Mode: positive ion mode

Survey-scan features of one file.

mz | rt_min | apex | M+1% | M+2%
100.548 | 0.31 | 7.4e3 | - | -
270.471 | 0.31 | 6.2e3 | - | -
202.632 | 0.31 | 5.7e3 | - | -
341.104 | 0.31 | 5.2e3 | - | -
380.671 | 0.31 | 5.0e3 | 55 | -
216.953 | 0.31 | 4.9e3 | - | -
372.263 | 0.31 | 1.5e4 | 17 | -
299.043 | 0.31 | 1.3e4 | - | -
234.147 | 0.31 | 1.0e4 | - | -
342.104 | 0.31 | 9.5e3 | - | -
244.168 | 0.31 | 8.8e3 | - | -
109.075 | 0.31 | 8.3e3 | - | -
126.102 | 0.31 | 6.3e3 | - | -
262.143 | 0.31 | 5.7e3 | - | -
248.162 | 0.31 | 4.9e3 | - | -
84.081 | 0.32 | 2.8e4 | - | -
325.163 | 0.32 | 1.4e4 | - | -
432.200 | 0.32 | 8.9e3 | - | -
171.150 | 0.32 | 7.9e3 | - | -
347.141 | 0.32 | 6.5e3 | - | -
169.096 | 0.32 | 2.2e4 | - | -
489.126 | 0.32 | 2.1e4 | - | -
236.073 | 0.32 | 2.1e4 | - | -
420.972 | 0.32 | 2.1e4 | - | -
375.142 | 0.32 | 1.6e4 | - | -
540.974 | 0.32 | 1.2e4 | - | -
288.923 | 0.32 | 1.1e4 | - | -
421.136 | 0.32 | 1.1e4 | - | -
472.986 | 0.32 | 8.4e3 | - | -
503.237 | 0.32 | 5.7e3 | - | -
546.994 | 0.33 | 2.6e4 | - | -
320.872 | 0.33 | 2.1e4 | - | -
479.006 | 0.33 | 2.0e4 | - | -
188.177 | 0.33 | 2.0e4 | - | -
304.898 | 0.33 | 1.9e4 | - | -
189.161 | 0.33 | 1.8e4 | 11 | -
663.071 | 0.33 | 1.8e4 | - | -
291.015 | 0.33 | 1.7e4 | - | -
361.002 | 0.33 | 1.6e4 | - | -
630.957 | 0.33 | 1.3e4 | - | -
